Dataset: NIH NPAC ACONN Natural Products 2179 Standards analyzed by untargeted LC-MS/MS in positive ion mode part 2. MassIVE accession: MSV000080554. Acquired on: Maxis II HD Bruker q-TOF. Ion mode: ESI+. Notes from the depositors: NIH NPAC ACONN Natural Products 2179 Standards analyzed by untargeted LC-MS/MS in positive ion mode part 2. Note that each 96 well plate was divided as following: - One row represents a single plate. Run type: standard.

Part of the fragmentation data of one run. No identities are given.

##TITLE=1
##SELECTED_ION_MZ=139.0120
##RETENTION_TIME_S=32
m/z	intensidad
78.9958	0.43
79.0203	0.20
88.9913	0.11
97.0066	1.00
97.9951	0.10
99.0028	0.06
104.9557	0.06
108.9896	0.11
110.0000	0.05
118.0168	0.08
120.9906	0.05
122.9693	0.18
123.9781	0.05
125.9595	0.09
$$$$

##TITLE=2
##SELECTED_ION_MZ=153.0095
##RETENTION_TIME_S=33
m/z	intensidad
78.9965	0.65
79.0195	0.17
90.9794	0.13
97.0070	1.00
101.0143	0.14
104.9946	0.25
108.9905	0.10
110.0169	0.24
122.9693	0.11
123.0088	0.24
138.9996	0.17
140.9797	0.22
141.0159	0.33
141.9868	0.12
$$$$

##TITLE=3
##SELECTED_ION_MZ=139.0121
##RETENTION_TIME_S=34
m/z	intensidad
78.9959	0.38
79.0210	0.12
88.9884	0.12
97.0066	1.00
99.0011	0.07
104.9598	0.15
104.9896	0.06
105.9605	0.06
108.9913	0.08
115.0170	0.05
118.0158	0.15
122.9697	0.26
123.9743	0.10
126.9989	0.06
$$$$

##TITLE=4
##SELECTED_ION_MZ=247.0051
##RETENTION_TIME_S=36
m/z	intensidad
99.0020	0.09
125.0012	0.22
140.9974	0.24
143.0118	0.37
143.9828	0.26
153.8925	0.15
159.0068	1.00
168.9158	0.21
168.9917	0.31
171.9037	0.13
186.8996	0.05
186.9275	0.26
187.0007	0.84
189.9096	0.08
$$$$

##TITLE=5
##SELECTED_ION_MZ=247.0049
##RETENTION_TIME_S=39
m/z	intensidad
90.9040	0.16
125.0010	0.31
125.9712	0.08
140.9976	0.24
143.0111	0.58
143.9847	0.36
153.8930	0.19
159.0063	1.00
168.9170	0.16
168.9899	0.20
171.9004	0.16
186.9255	0.46
187.0009	0.61
189.9106	0.13
$$$$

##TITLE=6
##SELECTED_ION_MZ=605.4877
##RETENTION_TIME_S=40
m/z	intensidad
152.9460	0.44
155.9360	0.08
170.9565	0.78
172.9540	0.09
188.9678	0.24
321.9326	0.11
536.4846	0.11
545.4881	1.00
545.9926	0.21
546.4732	0.08
565.9758	0.11
566.4927	0.13
575.4950	0.12
575.9985	0.07
$$$$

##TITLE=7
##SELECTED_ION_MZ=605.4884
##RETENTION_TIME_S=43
m/z	intensidad
137.9205	0.07
152.9464	0.46
153.9418	0.08
155.9325	0.13
170.9579	0.59
188.9650	0.22
433.9398	0.09
536.4750	0.09
545.4880	1.00
545.9878	0.16
546.4882	0.07
566.4813	0.16
575.4833	0.18
576.4878	0.08
$$$$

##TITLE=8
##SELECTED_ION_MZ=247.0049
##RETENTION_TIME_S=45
m/z	intensidad
90.9030	0.17
108.9121	0.09
124.9971	0.19
140.9958	0.27
143.0121	0.70
143.9821	0.38
153.8949	0.17
159.0066	1.00
166.9993	0.08
168.9162	0.19
168.9911	0.33
171.9034	0.34
186.9269	0.48
187.0007	0.74
$$$$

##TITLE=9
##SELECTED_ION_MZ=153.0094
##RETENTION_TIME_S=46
m/z	intensidad
78.9974	0.24
97.0074	1.00
101.0092	0.09
104.9948	0.19
108.9890	0.11
110.0194	0.28
118.0165	0.11
122.9684	0.16
123.0089	0.15
127.0004	0.08
132.0140	0.18
140.9802	0.25
141.0154	0.28
141.9889	0.09
$$$$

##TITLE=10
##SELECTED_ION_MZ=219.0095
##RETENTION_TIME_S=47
m/z	intensidad
78.9934	0.04
79.0200	0.04
97.0089	0.23
122.9843	0.05
123.0267	0.04
125.9692	0.12
132.9967	0.06
140.9964	0.18
143.9840	0.44
158.9536	0.16
159.0071	1.00
161.9893	0.04
192.9589	0.04
219.0075	0.08
$$$$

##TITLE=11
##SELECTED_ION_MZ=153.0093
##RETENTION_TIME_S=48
m/z	intensidad
78.9957	0.52
90.9809	0.17
97.0079	1.00
101.0140	0.39
104.9922	0.25
106.9731	0.09
108.9907	0.15
110.0197	0.14
118.0169	0.16
122.9698	0.13
123.0089	0.16
140.9795	0.36
141.0159	0.38
141.9861	0.19
$$$$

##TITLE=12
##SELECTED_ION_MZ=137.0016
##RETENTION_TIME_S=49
m/z	intensidad
76.9878	0.05
77.9871	0.23
78.9801	0.04
86.0038	0.13
86.9930	1.00
92.1264	0.06
95.0086	0.56
95.9983	0.93
97.0007	0.24
104.0139	0.43
106.9668	0.04
107.0005	0.04
116.0054	0.14
125.0097	0.07
$$$$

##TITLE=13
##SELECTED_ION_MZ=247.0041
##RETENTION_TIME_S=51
m/z	intensidad
78.9946	0.12
99.0035	0.12
125.0005	0.28
125.9718	0.10
140.9974	0.21
143.0115	0.66
143.9833	0.39
153.8923	0.32
159.0062	1.00
168.9165	0.34
168.9919	0.47
171.9044	0.44
186.9271	0.58
187.0000	0.69
$$$$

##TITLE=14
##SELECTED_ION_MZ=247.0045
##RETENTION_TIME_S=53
m/z	intensidad
90.9020	0.12
108.9151	0.12
125.0003	0.17
125.9749	0.11
140.9974	0.28
143.0114	0.52
143.9812	0.38
153.8933	0.43
159.0058	1.00
168.9188	0.28
168.9904	0.43
171.9036	0.52
186.9295	0.44
187.0008	0.83
$$$$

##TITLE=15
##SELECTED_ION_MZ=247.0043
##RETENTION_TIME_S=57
m/z	intensidad
90.9011	0.12
125.0004	0.32
125.9692	0.10
140.9957	0.40
142.9761	0.09
143.0101	0.54
143.9828	0.46
153.8921	0.24
159.0043	1.00
168.9900	0.55
171.9037	0.47
186.9287	0.59
187.0011	0.83
189.9154	0.11
$$$$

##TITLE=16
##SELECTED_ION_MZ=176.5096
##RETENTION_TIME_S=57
m/z	intensidad
76.9975	0.03
77.9881	0.04
86.0026	0.31
86.9927	0.09
95.0082	1.00
95.9994	0.12
104.0137	0.46
105.0121	0.04
116.0056	0.36
116.9953	0.03
125.0098	0.16
146.0070	0.17
$$$$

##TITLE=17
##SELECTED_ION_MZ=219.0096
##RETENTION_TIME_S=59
m/z	intensidad
78.9933	0.07
99.0043	0.10
122.9868	0.06
125.9595	0.05
140.9955	0.25
143.9306	0.05
143.9818	0.17
145.9692	0.05
157.0081	0.08
158.9526	0.17
159.0064	1.00
161.9684	0.06
201.0021	0.08
219.0096	0.08
$$$$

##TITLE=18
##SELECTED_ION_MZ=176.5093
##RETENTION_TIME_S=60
m/z	intensidad
76.9977	0.06
77.9873	0.06
86.0027	0.23
86.9921	0.14
95.0084	1.00
96.0010	0.16
104.0138	0.48
105.0106	0.04
116.0052	0.38
116.9987	0.04
117.9986	0.03
125.0105	0.16
137.0027	0.04
146.0070	0.20
$$$$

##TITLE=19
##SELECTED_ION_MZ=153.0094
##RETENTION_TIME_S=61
m/z	intensidad
78.9954	0.40
79.0187	0.13
90.9796	0.18
97.0066	1.00
101.0151	0.44
104.9940	0.24
109.0113	0.18
110.0187	0.35
118.0155	0.15
123.0057	0.24
138.9993	0.29
140.9811	0.41
141.0143	0.39
141.9869	0.46
$$$$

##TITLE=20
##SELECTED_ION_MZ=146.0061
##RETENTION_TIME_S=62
m/z	intensidad
77.9835	0.21
85.9313	0.16
86.9926	0.59
87.9959	0.20
89.9740	0.16
90.9454	0.17
95.0067	0.76
95.9977	1.00
104.0127	0.30
107.9736	0.15
108.9559	0.30
116.0032	0.25
124.9902	0.30
134.9199	0.58
$$$$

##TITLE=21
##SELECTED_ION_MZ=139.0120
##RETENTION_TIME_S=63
m/z	intensidad
78.9945	0.45
79.0186	0.07
88.9937	0.06
97.0061	1.00
97.9961	0.04
98.9946	0.06
105.9684	0.09
108.9896	0.05
110.0085	0.07
115.0245	0.05
118.0169	0.09
122.9689	0.13
123.9767	0.09
124.9589	0.05
$$$$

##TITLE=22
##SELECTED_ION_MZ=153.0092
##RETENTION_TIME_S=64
m/z	intensidad
78.9955	0.22
79.0216	0.08
90.9796	0.13
97.0068	1.00
101.0127	0.12
104.9945	0.18
108.9908	0.18
109.0129	0.25
110.0182	0.24
118.0162	0.14
123.0070	0.20
139.0016	0.10
140.9812	0.09
141.0137	0.21
$$$$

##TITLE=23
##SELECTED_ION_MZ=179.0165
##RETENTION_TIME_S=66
m/z	intensidad
79.0180	0.06
99.0031	0.08
101.0033	1.00
104.0138	0.06
110.0055	0.06
119.0150	0.11
124.9634	0.16
134.9548	0.09
140.0105	0.41
142.9750	0.43
148.0042	0.06
152.9659	0.07
159.0057	0.91
174.9854	0.12
$$$$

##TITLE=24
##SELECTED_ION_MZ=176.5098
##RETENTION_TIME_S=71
m/z	intensidad
76.9969	0.06
86.0022	0.29
86.9924	0.09
95.0085	1.00
96.0010	0.11
104.0134	0.36
105.0114	0.04
106.9994	0.04
116.0057	0.30
125.0105	0.13
146.0080	0.16
$$$$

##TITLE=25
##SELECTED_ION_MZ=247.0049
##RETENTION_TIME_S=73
m/z	intensidad
90.9014	0.09
125.0011	0.25
140.9945	0.21
143.0124	0.26
143.9603	0.09
143.9820	0.30
153.8903	0.09
159.0067	1.00
168.9150	0.19
168.9913	0.33
171.9046	0.22
186.9277	0.47
187.0034	0.41
189.9153	0.08
$$$$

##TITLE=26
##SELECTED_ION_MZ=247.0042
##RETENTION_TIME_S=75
m/z	intensidad
90.9015	0.09
125.0009	0.25
140.9965	0.19
143.0109	0.20
143.9829	0.43
153.8951	0.22
157.0116	0.09
159.0064	1.00
168.9163	0.37
168.9894	0.22
171.9037	0.23
186.9284	0.42
187.0033	0.67
189.9145	0.10
$$$$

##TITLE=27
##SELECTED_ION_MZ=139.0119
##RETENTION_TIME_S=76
m/z	intensidad
78.9960	0.36
79.0198	0.11
87.9982	0.06
88.9891	0.17
96.9921	0.22
97.0069	1.00
101.9918	0.14
103.0096	0.05
104.9575	0.31
105.9342	0.06
115.8543	0.09
118.0141	0.11
120.9931	0.12
122.9677	0.14
$$$$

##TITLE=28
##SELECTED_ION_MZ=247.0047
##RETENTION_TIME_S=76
m/z	intensidad
78.9969	0.10
90.9041	0.11
125.0006	0.25
140.9951	0.12
143.0108	0.24
143.9833	0.28
153.8952	0.22
159.0064	1.00
168.9169	0.21
168.9912	0.26
171.9039	0.53
186.9287	0.62
187.0019	1.00
189.9182	0.18
$$$$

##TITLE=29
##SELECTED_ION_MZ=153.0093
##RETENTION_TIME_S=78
m/z	intensidad
78.9966	0.50
88.9910	0.11
97.0067	1.00
101.0140	0.28
104.9931	0.14
108.9899	0.17
109.0127	0.14
118.0164	0.20
120.9890	0.20
122.9690	0.17
123.0072	0.24
132.0145	0.24
140.9788	0.45
141.0151	0.38
$$$$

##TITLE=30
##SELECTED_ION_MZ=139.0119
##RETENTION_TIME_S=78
m/z	intensidad
76.9609	0.06
78.9959	0.41
79.9824	0.04
88.9928	0.11
97.0069	1.00
101.0091	0.04
104.0118	0.04
104.9930	0.08
108.9910	0.12
115.0171	0.05
118.0152	0.13
122.9683	0.07
123.9805	0.08
125.9574	0.05
$$$$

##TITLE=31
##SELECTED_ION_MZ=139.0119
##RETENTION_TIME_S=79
m/z	intensidad
73.9892	0.06
78.8883	0.04
78.9945	0.39
79.0206	0.06
86.0025	0.04
86.9881	0.06
88.9939	0.04
97.0072	1.00
100.0042	0.08
104.9542	0.06
105.9922	0.04
106.0096	0.04
108.9888	0.05
122.9703	0.10
$$$$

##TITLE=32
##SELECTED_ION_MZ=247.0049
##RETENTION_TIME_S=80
m/z	intensidad
90.8991	0.08
99.0033	0.10
125.0000	0.13
140.9952	0.11
143.0108	0.31
143.9837	0.27
153.8908	0.16
159.0072	1.00
168.9172	0.22
168.9924	0.24
171.9040	0.19
186.9273	0.36
187.0011	0.47
189.9149	0.11
$$$$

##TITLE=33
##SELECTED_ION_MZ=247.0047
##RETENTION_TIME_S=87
m/z	intensidad
90.9032	0.16
124.9994	0.20
140.9981	0.10
143.0101	0.39
143.9831	0.32
153.8939	0.33
159.0056	1.00
168.9187	0.28
168.9900	0.29
171.9028	0.40
186.9287	0.41
187.0024	0.71
189.9159	0.13
204.9368	0.11
$$$$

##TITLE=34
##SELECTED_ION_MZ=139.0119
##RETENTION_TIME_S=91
m/z	intensidad
78.9951	0.12
79.0212	0.07
90.9682	0.06
93.9891	0.06
97.0066	1.00
97.0846	0.06
100.0080	0.05
104.9585	0.07
117.0010	0.09
122.9643	0.10
123.9777	0.10
125.9560	0.06
127.0003	0.07
131.9916	0.07
$$$$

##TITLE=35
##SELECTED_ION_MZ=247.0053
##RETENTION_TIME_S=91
m/z	intensidad
90.9011	0.25
125.0003	0.23
125.9722	0.14
140.9960	0.35
143.0113	0.24
143.9821	0.45
153.8945	0.20
159.0069	1.00
168.9176	0.47
168.9920	0.62
171.9053	0.30
173.9029	0.11
186.9266	0.88
187.0009	0.71
$$$$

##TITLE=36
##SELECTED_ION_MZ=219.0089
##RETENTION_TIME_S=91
m/z	intensidad
79.0183	0.07
90.9781	0.06
125.9706	0.12
133.0025	0.06
134.9564	0.07
140.9980	0.22
143.9325	0.13
143.9822	0.36
157.0086	0.10
158.9551	0.12
159.0065	1.00
200.9984	0.09
202.0285	0.06
219.0117	0.12
$$$$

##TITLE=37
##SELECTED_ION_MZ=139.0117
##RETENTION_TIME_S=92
m/z	intensidad
78.9982	0.37
79.0228	0.11
87.9969	0.14
88.9923	0.30
91.0003	0.08
96.0182	0.08
96.9837	0.08
97.0061	1.00
100.9972	0.14
104.9574	0.12
108.9591	0.12
116.9901	0.09
120.9882	0.09
122.9728	0.19
$$$$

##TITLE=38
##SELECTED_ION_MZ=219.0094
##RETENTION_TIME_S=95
m/z	intensidad
96.9975	0.06
98.9945	0.06
110.9909	0.06
125.9652	0.04
134.9549	0.18
140.9979	0.05
141.9813	0.04
142.0032	0.10
143.9828	0.25
150.9989	0.04
158.9520	0.10
159.0070	1.00
201.0010	0.06
219.0061	0.10
$$$$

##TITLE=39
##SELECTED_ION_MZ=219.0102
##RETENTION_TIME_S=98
m/z	intensidad
79.0001	0.04
99.0049	0.12
122.9839	0.05
125.9744	0.06
127.0088	0.03
134.9584	0.03
140.9950	0.21
143.9820	0.41
158.9514	0.07
158.9764	0.05
159.0073	1.00
163.9941	0.04
200.9988	0.08
219.0082	0.13
$$$$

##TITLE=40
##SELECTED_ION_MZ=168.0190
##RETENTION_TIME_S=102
m/z	intensidad
95.0135	0.14
99.0108	0.10
100.0010	0.60
101.0044	0.31
101.9979	0.77
102.9689	0.10
108.0158	1.00
109.0042	0.24
110.0082	0.23
111.0049	0.08
120.9784	0.10
137.0114	0.14
138.0182	0.26
138.9882	0.19
$$$$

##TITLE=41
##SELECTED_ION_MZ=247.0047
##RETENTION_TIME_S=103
m/z	intensidad
90.9034	0.15
125.0010	0.10
140.9966	0.19
143.0108	0.44
143.9822	0.35
153.8948	0.17
159.0063	1.00
168.9150	0.27
168.9908	0.28
171.9034	0.29
186.9269	0.62
187.0010	0.35
189.9137	0.18
204.9364	0.13
$$$$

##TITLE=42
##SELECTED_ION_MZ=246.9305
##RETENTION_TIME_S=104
m/z	intensidad
90.9010	0.27
108.9136	0.17
125.0002	0.25
140.9954	0.24
143.0136	0.33
143.9820	0.49
153.8931	0.48
159.0077	1.00
168.9172	0.27
168.9881	0.21
171.9035	0.66
186.9277	0.61
187.0022	0.85
189.9159	0.21
$$$$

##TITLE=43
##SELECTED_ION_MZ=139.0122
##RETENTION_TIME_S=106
m/z	intensidad
78.9966	0.38
79.0203	0.06
88.0005	0.08
88.9914	0.08
90.9764	0.09
93.0179	0.06
95.0073	0.13
97.0063	1.00
97.9926	0.07
106.9767	0.09
108.9916	0.10
109.0123	0.27
122.9644	0.12
125.9557	0.12
$$$$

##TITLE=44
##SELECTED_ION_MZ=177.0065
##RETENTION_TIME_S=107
m/z	intensidad
76.9960	0.14
86.0021	0.43
86.9983	0.21
87.9925	0.10
95.0087	1.00
96.0062	0.31
97.0043	0.12
104.0137	0.37
105.0126	0.17
108.9954	0.11
116.0056	0.31
117.0029	0.19
117.9986	0.19
146.0076	0.10
$$$$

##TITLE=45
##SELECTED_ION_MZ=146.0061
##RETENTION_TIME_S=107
m/z	intensidad
70.9566	0.38
72.9343	0.32
77.9868	0.29
86.0023	0.47
86.9917	0.40
90.9489	0.39
91.9468	0.20
95.0081	0.79
95.9984	0.56
100.9425	0.22
104.0133	1.00
124.9867	0.24
134.9202	0.43
136.9159	0.23
$$$$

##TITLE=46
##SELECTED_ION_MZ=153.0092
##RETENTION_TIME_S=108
m/z	intensidad
78.9970	0.27
97.0069	1.00
100.9992	0.10
101.0128	0.16
104.9936	0.11
108.9902	0.20
110.0200	0.09
118.0167	0.11
122.9699	0.11
123.0100	0.11
138.9592	0.07
140.9802	0.25
141.0158	0.24
141.9878	0.14
$$$$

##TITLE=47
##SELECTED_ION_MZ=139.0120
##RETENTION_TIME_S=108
m/z	intensidad
78.9969	0.26
79.0194	0.15
89.0086	0.03
95.0093	0.03
97.0074	1.00
99.0085	0.06
100.9985	0.08
104.9588	0.05
109.0118	0.10
120.9897	0.08
122.9695	0.10
123.9765	0.08
127.0005	0.04
127.9685	0.04
$$$$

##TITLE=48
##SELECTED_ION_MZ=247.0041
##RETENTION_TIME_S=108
m/z	intensidad
90.9014	0.30
109.9784	0.16
125.0014	0.23
125.9702	0.11
140.9952	0.21
143.0097	0.26
143.9820	0.22
153.8943	0.26
159.0067	1.00
168.9174	0.30
168.9909	0.43
171.9052	0.57
186.9264	0.63
187.0031	0.39
$$$$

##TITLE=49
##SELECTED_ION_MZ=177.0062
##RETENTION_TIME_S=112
m/z	intensidad
76.9965	0.04
86.0025	0.21
86.9974	0.12
95.0091	1.00
96.0054	0.26
104.0144	0.48
105.0135	0.10
108.9953	0.09
116.0059	0.20
117.0030	0.16
117.9990	0.09
125.0110	0.07
126.0071	0.06
147.0044	0.12
$$$$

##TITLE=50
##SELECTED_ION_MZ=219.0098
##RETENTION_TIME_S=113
m/z	intensidad
78.9906	0.04
97.0068	0.14
122.9836	0.05
125.9707	0.05
126.0016	0.04
131.0534	0.04
140.9968	0.12
143.9301	0.03
143.9822	0.16
145.9790	0.03
159.0057	1.00
180.0362	0.05
200.9971	0.07
219.0092	0.13
$$$$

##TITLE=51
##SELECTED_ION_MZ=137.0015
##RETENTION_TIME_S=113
m/z	intensidad
74.9574	0.04
76.9959	0.07
77.9859	0.19
86.0029	0.42
86.9923	0.68
87.9978	0.10
95.0083	1.00
95.9835	0.10
95.9983	0.55
97.0046	0.11
99.0091	0.06
104.0137	0.27
106.9991	0.03
116.0062	0.18
$$$$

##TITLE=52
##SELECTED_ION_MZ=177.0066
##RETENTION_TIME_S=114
m/z	intensidad
76.9990	0.11
86.0022	0.31
86.9947	0.13
95.0086	1.00
96.0064	0.45
97.0062	0.09
104.0133	0.52
105.0129	0.11
116.0051	0.25
117.0033	0.29
117.9994	0.17
125.0120	0.09
126.0088	0.10
147.0061	0.09
$$$$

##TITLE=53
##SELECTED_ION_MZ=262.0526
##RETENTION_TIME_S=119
m/z	intensidad
79.0195	0.29
110.9750	0.14
158.9531	0.16
164.9829	0.15
174.9685	0.37
192.9828	0.41
201.0098	0.36
208.0029	0.35
210.9920	0.72
226.0122	0.54
229.0028	0.65
244.0245	1.00
245.0312	0.25
259.0505	0.33
$$$$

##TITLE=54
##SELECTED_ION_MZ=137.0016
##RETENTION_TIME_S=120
m/z	intensidad
70.9801	0.06
76.9992	0.07
77.9887	0.29
78.9972	0.10
79.0229	0.10
80.0137	0.08
86.0025	0.85
86.9915	0.69
95.0082	1.00
96.0005	0.69
104.0133	0.54
116.0038	0.21
120.9635	0.08
125.0124	0.08
$$$$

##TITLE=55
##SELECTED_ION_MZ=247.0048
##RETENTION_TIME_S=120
m/z	intensidad
90.9021	0.35
125.0011	0.24
125.9727	0.10
140.9955	0.12
143.0113	0.54
143.9837	0.38
153.8932	0.18
159.0073	1.00
168.9173	0.28
168.9893	0.14
171.9041	0.51
186.9277	0.76
187.0010	0.54
204.9312	0.10
$$$$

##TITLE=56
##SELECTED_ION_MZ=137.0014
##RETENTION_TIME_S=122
m/z	intensidad
77.9869	0.25
78.9980	0.04
86.0045	0.36
86.9929	1.00
87.9951	0.17
89.9266	0.05
95.0092	0.79
95.9803	0.12
95.9979	0.76
97.0027	0.15
103.9901	0.05
104.0138	0.78
116.0037	0.19
125.0093	0.12
$$$$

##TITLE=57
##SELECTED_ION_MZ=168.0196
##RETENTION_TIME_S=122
m/z	intensidad
72.9345	0.11
90.9962	0.10
99.9998	0.35
100.9989	0.22
101.9986	0.56
102.9675	0.12
108.0165	1.00
109.0065	0.51
111.0034	0.23
133.9896	0.12
137.0098	0.10
138.0189	0.47
138.9897	0.24
151.9986	0.12
$$$$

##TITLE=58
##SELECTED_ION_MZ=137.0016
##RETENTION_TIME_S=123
m/z	intensidad
76.9957	0.07
77.9869	0.29
85.9844	0.04
86.0025	0.13
86.9920	1.00
87.0242	0.05
87.9242	0.04
87.9952	0.08
95.0090	0.76
95.9980	0.86
96.9985	0.08
104.0138	0.67
116.0045	0.09
125.0112	0.21
$$$$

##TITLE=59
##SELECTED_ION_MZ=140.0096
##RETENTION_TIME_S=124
m/z	intensidad
76.9627	0.13
78.9979	0.18
80.9915	0.19
95.9948	0.12
97.0062	1.00
99.0028	0.71
101.9935	0.12
106.9550	0.14
108.9682	0.11
109.9789	0.18
110.0091	0.15
113.0175	0.11
117.0122	0.15
124.9649	0.19
$$$$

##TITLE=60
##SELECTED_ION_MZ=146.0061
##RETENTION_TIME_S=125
m/z	intensidad
70.9571	0.21
72.9363	0.74
86.0025	0.41
86.9944	0.73
90.9471	0.42
95.0084	1.00
95.9967	0.35
100.9420	0.21
108.9589	0.21
116.9085	0.32
118.9014	0.18
133.9062	0.17
134.9184	0.48
136.9147	0.42
$$$$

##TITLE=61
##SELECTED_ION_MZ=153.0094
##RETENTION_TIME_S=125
m/z	intensidad
78.9951	0.48
79.0161	0.12
97.0071	1.00
101.0132	0.10
104.9944	0.18
106.9736	0.16
108.9898	0.10
109.0100	0.10
110.0009	0.11
110.0193	0.33
122.9692	0.13
123.0075	0.39
140.9796	0.27
141.0161	0.30
$$$$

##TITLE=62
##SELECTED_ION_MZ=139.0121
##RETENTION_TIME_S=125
m/z	intensidad
76.9615	0.03
78.9950	0.27
79.0219	0.09
96.0056	0.11
97.0073	1.00
98.0004	0.06
99.0111	0.04
104.9600	0.08
108.9894	0.09
109.0123	0.11
118.0146	0.06
120.9902	0.08
123.9788	0.07
126.9777	0.03
$$$$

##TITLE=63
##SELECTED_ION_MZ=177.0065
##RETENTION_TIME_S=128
m/z	intensidad
76.9972	0.05
86.0022	0.25
87.0002	0.06
87.9957	0.06
95.0089	1.00
96.0050	0.21
97.0034	0.07
104.0134	0.56
105.0122	0.08
116.0051	0.26
117.0031	0.16
117.9993	0.11
125.0095	0.17
147.0047	0.09
$$$$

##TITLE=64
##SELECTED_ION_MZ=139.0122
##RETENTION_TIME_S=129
m/z	intensidad
76.9657	0.04
78.9957	0.43
79.0222	0.09
88.9927	0.11
96.0014	0.07
97.0066	1.00
104.9580	0.06
109.0107	0.10
110.0096	0.04
115.0174	0.05
117.0127	0.05
121.0113	0.04
122.9665	0.15
123.9764	0.10
$$$$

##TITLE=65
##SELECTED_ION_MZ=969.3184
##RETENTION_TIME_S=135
m/z	intensidad
135.0437	0.05
143.0697	0.05
147.0431	0.08
163.0386	1.00
164.0428	0.11
181.0500	0.06
283.0607	0.17
325.0898	0.19
326.0958	0.04
377.0874	0.04
487.1278	0.03
$$$$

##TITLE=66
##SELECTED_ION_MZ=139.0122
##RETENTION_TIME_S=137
m/z	intensidad
78.9960	0.20
79.0191	0.25
88.9911	0.05
94.9754	0.06
97.0076	1.00
99.0042	0.11
100.9902	0.05
105.0131	0.06
105.9915	0.06
106.9744	0.05
109.0151	0.08
119.9981	0.05
122.9691	0.26
125.9576	0.08
$$$$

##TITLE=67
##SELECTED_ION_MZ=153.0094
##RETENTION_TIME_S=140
m/z	intensidad
78.9960	0.37
88.9865	0.07
90.9789	0.14
97.0073	1.00
101.0124	0.18
104.9924	0.15
108.9882	0.08
118.0173	0.23
122.9689	0.25
123.0076	0.34
123.9787	0.07
132.0125	0.07
140.9792	0.31
141.0177	0.54
$$$$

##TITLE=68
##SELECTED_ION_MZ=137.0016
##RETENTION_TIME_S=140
m/z	intensidad
76.9989	0.18
77.9858	0.16
86.0024	0.45
86.9928	0.86
95.0078	1.00
95.9982	0.83
104.0122	0.25
106.9980	0.08
109.9862	0.05
116.0055	0.25
116.9677	0.03
118.0000	0.07
120.9625	0.05
126.0532	0.04
$$$$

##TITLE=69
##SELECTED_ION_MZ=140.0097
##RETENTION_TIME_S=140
m/z	intensidad
75.0483	0.28
86.9760	0.21
92.9749	0.18
94.9776	0.26
95.0079	0.47
95.1043	0.23
97.0069	1.00
99.0038	0.91
101.9939	0.51
104.0132	0.24
109.0114	0.30
110.0122	0.18
117.0164	0.36
124.9673	0.87
$$$$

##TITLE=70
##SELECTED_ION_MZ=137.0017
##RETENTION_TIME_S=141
m/z	intensidad
76.9986	0.08
77.9877	0.23
85.9042	0.06
86.0015	0.35
86.9919	0.65
95.0080	0.81
95.9985	1.00
97.0032	0.09
104.0136	0.42
108.0103	0.05
116.0054	0.24
120.9608	0.06
125.0109	0.06
126.0079	0.08
$$$$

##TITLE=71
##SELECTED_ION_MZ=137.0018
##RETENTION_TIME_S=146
m/z	intensidad
74.9731	0.05
76.9973	0.15
77.9865	0.32
86.0013	0.36
86.9928	0.76
87.9937	0.06
90.0034	0.05
95.0084	1.00
95.9975	0.82
103.9874	0.05
104.0143	0.62
107.0014	0.08
109.9879	0.08
116.0037	0.18
$$$$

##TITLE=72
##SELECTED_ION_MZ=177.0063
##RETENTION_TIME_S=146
m/z	intensidad
76.9964	0.08
86.0026	0.26
86.9935	0.15
95.0088	1.00
96.0060	0.30
104.0143	0.45
105.0126	0.07
108.9944	0.10
116.0056	0.33
117.0030	0.12
118.0014	0.07
125.0108	0.10
146.0070	0.07
147.0044	0.11
$$$$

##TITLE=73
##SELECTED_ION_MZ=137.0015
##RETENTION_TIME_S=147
m/z	intensidad
76.9971	0.05
77.9896	0.10
78.0124	0.06
86.0025	0.19
86.9922	0.52
87.9273	0.05
95.0087	1.00
95.9990	0.78
96.9990	0.05
102.9543	0.04
104.0143	0.52
113.0179	0.05
116.0047	0.19
125.0126	0.07
$$$$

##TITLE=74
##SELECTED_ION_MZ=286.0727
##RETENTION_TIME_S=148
m/z	intensidad
79.0191	1.00
91.0522	0.23
104.0140	0.22
116.0081	0.24
116.0612	0.30
117.0722	0.25
129.0600	0.22
133.0209	0.27
134.9788	0.71
152.9879	0.88
170.9986	0.60
205.0598	0.25
221.0531	0.30
275.0963	0.23
$$$$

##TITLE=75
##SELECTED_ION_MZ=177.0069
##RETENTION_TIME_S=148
m/z	intensidad
86.0027	0.21
86.9940	0.15
87.9962	0.09
95.0083	1.00
96.0060	0.36
97.0057	0.07
104.0135	0.56
105.0112	0.11
116.0053	0.24
117.0027	0.12
117.9989	0.07
125.0106	0.10
126.0089	0.09
146.0074	0.06
$$$$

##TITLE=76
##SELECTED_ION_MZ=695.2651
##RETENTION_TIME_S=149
m/z	intensidad
265.0977	0.24
267.1128	0.20
281.0913	0.26
295.1082	1.00
407.1601	0.18
504.1779	0.31
531.1932	0.19
549.2018	0.58
577.1964	0.40
594.2227	0.28
658.2223	0.17
659.2418	0.25
660.2380	0.19
677.2620	0.40
$$$$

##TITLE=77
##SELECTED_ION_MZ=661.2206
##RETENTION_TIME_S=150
m/z	intensidad
178.0565	0.02
205.0222	0.03
222.0524	0.01
417.1446	0.03
462.1613	0.04
463.1674	0.02
531.1802	0.02
600.2083	0.04
601.2088	0.02
616.2040	0.04
617.2017	0.01
633.2237	0.02
644.2006	0.11
661.2258	1.00
$$$$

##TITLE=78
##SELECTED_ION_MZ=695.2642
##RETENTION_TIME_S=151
m/z	intensidad
253.0965	0.30
266.0848	0.22
281.0912	0.34
295.1086	1.00
407.1605	0.28
504.1815	0.44
521.2038	0.30
549.2004	0.97
577.1949	0.43
594.2226	0.42
659.2529	0.40
660.2339	0.37
677.2587	0.66
678.2495	0.28
$$$$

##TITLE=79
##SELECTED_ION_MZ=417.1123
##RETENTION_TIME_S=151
m/z	intensidad
139.0501	0.16
192.0560	0.24
214.0388	0.16
235.0493	0.19
256.0258	0.20
274.0806	0.25
306.0497	0.27
312.0507	0.21
322.0910	0.31
330.0939	0.54
339.1020	1.00
348.1068	0.82
364.2491	0.32
388.0484	0.22
$$$$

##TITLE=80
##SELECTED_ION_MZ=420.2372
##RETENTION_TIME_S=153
m/z	intensidad
72.0801	0.19
95.0496	0.10
106.0730	0.10
142.0792	0.10
145.0628	0.10
145.1019	0.17
158.0980	0.13
163.0741	0.10
169.0950	0.12
197.0951	0.12
211.0496	0.11
261.1052	0.16
302.1799	0.14
420.2376	1.00
$$$$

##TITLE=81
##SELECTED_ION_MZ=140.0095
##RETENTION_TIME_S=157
m/z	intensidad
78.9968	0.42
80.9912	0.48
97.0060	1.00
98.9833	0.14
99.0023	0.58
101.9927	0.14
104.9618	0.20
109.0090	0.16
110.0053	0.15
117.0124	0.37
122.0098	0.14
122.9669	0.25
124.9635	0.68
129.9702	0.15
$$$$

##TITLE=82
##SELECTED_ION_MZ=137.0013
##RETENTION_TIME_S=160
m/z	intensidad
69.9877	0.07
77.0041	0.12
77.9862	0.24
78.9942	0.13
86.0023	0.14
86.9918	0.95
87.9970	0.07
95.0089	1.00
95.9983	0.70
97.0037	0.10
104.0130	0.53
116.0055	0.33
118.9460	0.07
125.0095	0.14
$$$$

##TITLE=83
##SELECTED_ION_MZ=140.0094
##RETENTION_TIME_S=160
m/z	intensidad
71.9752	0.09
78.9935	0.24
80.9907	0.11
96.8819	0.11
97.0079	1.00
99.0022	0.14
102.9998	0.12
106.0103	0.10
106.9973	0.09
108.9685	0.16
110.0082	0.08
122.9689	0.08
125.0005	0.27
127.9488	0.10
$$$$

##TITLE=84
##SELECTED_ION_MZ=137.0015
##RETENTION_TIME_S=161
m/z	intensidad
76.9987	0.09
77.9868	0.36
78.0102	0.06
78.9875	0.10
86.0028	0.29
86.9913	0.56
87.9979	0.09
95.0091	1.00
95.9980	0.53
97.0031	0.06
102.9526	0.12
104.0134	0.64
116.0066	0.24
125.0108	0.06
$$$$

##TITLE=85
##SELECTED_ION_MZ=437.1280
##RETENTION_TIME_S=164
m/z	intensidad
124.0388	0.14
226.0626	0.08
257.0081	0.08
309.0847	0.09
312.0537	0.32
322.0724	0.11
326.0335	0.08
330.0667	0.10
340.0468	0.09
350.1095	0.53
351.0670	0.09
359.1156	1.00
366.0834	0.09
368.1198	0.86
$$$$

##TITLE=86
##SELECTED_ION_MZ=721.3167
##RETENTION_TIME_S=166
m/z	intensidad
250.0899	0.15
267.1137	1.00
268.1150	0.20
306.1244	0.17
307.1071	0.29
374.1530	0.18
401.1831	0.28
437.2105	0.11
441.1796	0.12
449.1460	0.14
619.2472	0.11
636.2689	0.28
664.2635	0.22
721.3224	0.18
$$$$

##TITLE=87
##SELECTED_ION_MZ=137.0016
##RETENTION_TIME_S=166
m/z	intensidad
76.9983	0.09
77.9853	0.48
79.0224	0.05
86.0018	0.18
86.9923	1.00
87.9952	0.04
95.0085	0.90
95.9982	0.59
96.9966	0.06
102.9506	0.05
104.0137	0.42
105.0078	0.08
116.0046	0.32
125.0093	0.10
$$$$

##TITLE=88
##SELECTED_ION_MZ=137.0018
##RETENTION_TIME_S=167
m/z	intensidad
77.9878	0.54
83.9768	0.08
86.0033	0.53
86.9924	1.00
87.0465	0.08
95.0090	0.95
95.9981	0.90
99.0873	0.08
104.0141	0.72
105.0179	0.09
107.0005	0.10
116.0036	0.28
116.9998	0.08
125.0115	0.21
$$$$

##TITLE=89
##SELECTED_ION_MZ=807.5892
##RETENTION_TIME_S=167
m/z	intensidad
90.0547	0.61
95.0861	0.16
109.0996	0.10
173.1345	0.09
261.2169	0.21
279.2332	0.36
322.2746	0.10
350.2699	0.42
351.2767	0.11
368.2817	1.00
369.2823	0.25
386.2915	0.45
404.3015	0.81
405.3087	0.23
$$$$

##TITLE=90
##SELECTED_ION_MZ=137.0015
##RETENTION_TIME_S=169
m/z	intensidad
77.9877	0.34
78.0125	0.16
80.0120	0.10
82.9419	0.06
86.0020	0.37
86.9921	0.77
87.9258	0.19
95.0092	1.00
95.9985	0.65
96.9981	0.10
104.0151	0.56
116.0059	0.18
125.0116	0.20
134.9790	0.08
$$$$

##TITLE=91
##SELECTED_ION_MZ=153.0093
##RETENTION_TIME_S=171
m/z	intensidad
74.9311	0.14
78.9950	0.28
88.9917	0.21
97.0082	1.00
101.0145	0.23
108.9860	0.19
110.0183	0.32
122.9689	0.17
123.0081	0.33
124.9874	0.15
140.9778	0.36
141.0125	0.21
141.9876	0.21
150.9613	0.14
$$$$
